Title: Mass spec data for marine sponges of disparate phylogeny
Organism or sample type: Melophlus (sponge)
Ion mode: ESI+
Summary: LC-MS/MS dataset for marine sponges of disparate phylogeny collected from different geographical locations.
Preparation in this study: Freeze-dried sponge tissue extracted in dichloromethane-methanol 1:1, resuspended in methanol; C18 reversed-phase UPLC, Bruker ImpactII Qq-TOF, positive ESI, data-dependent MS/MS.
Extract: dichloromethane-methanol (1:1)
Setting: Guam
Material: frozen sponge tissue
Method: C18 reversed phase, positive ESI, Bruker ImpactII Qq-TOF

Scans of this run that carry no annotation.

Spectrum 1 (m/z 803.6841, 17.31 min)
> 104.0708 5
> 118.0862 6
> 184.0735 40
> 398.3638 3
> 406.3298 100
> 407.3333 24
> 408.3364 3
> 410.3636 7
> 418.3303 4
> 420.3454 97
> 421.3494 25
> 422.3036 3
> 422.3531 3
> 432.3469 3

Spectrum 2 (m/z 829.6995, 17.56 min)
> 118.0863 2
> 125.0002 1
> 168.0791 1
> 184.0734 41
> 185.0771 2
> 398.3631 1
> 420.3452 100
> 421.3490 25
> 422.3523 3
> 432.3452 86
> 433.3493 23
> 434.3582 6
> 436.3208 2
> 829.6992 1

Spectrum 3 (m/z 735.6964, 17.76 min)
> 104.0708 100
> 105.0745 5
> 118.0862 3
> 184.0735 59
> 185.0761 3
> 398.3637 91
> 399.3669 25
> 400.3714 3

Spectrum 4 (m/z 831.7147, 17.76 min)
> 104.0707 4
> 118.0862 4
> 184.0732 48
> 185.0764 3
> 398.3629 2
> 420.3452 95
> 421.3484 25
> 422.3526 4
> 432.3453 9
> 433.3490 2
> 434.3611 100
> 435.3647 29
> 436.3200 10
> 436.3711 4

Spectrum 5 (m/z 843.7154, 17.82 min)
> 104.0707 10
> 104.1069 4
> 124.9997 3
> 168.0786 5
> 184.0735 90
> 185.0767 7
> 420.3461 51
> 421.3483 13
> 424.3799 10
> 434.3620 12
> 435.3647 3
> 446.3614 100
> 447.3653 27
> 448.3700 4

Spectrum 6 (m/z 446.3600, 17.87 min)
> 104.0706 26
> 118.0860 4
> 398.3635 15
> 399.3664 7
> 446.3614 100

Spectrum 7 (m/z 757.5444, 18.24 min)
> 86.0965 3
> 104.1080 3
> 184.0735 100
> 185.0775 3
> 227.2010 10
> 228.2043 6
> 753.5985 3
> 757.5463 49

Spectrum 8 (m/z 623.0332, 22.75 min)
> 393.9692 33
> 415.9720 28
> 455.9845 38
> 475.9932 31
> 477.9892 38
> 540.0063 100
> 558.0158 34
> 623.0325 99

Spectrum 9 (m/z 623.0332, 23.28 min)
> 331.9529 21
> 393.9712 25
> 455.9867 24
> 475.9919 39
> 477.9878 48
> 540.0074 83
> 558.0150 38
> 623.0323 100

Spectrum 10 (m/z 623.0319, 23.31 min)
> 331.9529 26
> 351.9602 18
> 393.9707 36
> 413.9756 24
> 415.9731 20
> 455.9895 31
> 475.9953 31
> 477.9899 43
> 540.0062 95
> 558.0166 40
> 623.0317 100

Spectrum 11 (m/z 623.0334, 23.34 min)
> 331.9538 19
> 393.9713 27
> 413.9770 21
> 415.9743 18
> 455.9854 23
> 475.9946 28
> 477.9908 44
> 540.0067 81
> 558.0164 25
> 623.0322 100

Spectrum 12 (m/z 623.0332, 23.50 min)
> 289.9438 19
> 331.9534 24
> 393.9716 42
> 413.9759 29
> 415.9729 21
> 455.9869 35
> 475.9954 35
> 477.9891 50
> 540.0071 96
> 558.0190 37
> 623.0325 100

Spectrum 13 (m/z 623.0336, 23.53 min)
> 331.9530 22
> 393.9708 30
> 413.9763 19
> 415.9717 21
> 455.9870 23
> 475.9931 39
> 477.9902 40
> 540.0065 80
> 558.0181 37
> 623.0311 100

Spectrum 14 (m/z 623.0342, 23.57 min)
> 331.9536 22
> 393.9704 34
> 455.9859 36
> 475.9940 22
> 477.9897 41
> 540.0054 91
> 558.0173 39
> 623.0318 100

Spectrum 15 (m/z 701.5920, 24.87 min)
> 86.0962 3
> 95.0858 2
> 97.0278 2
> 109.1007 2
> 124.9992 3
> 168.0773 3
> 184.0727 100
> 185.0761 2
> 313.2727 3
> 371.2781 2
> 445.3151 15
> 446.3186 4
> 551.5391 8
> 552.5419 3
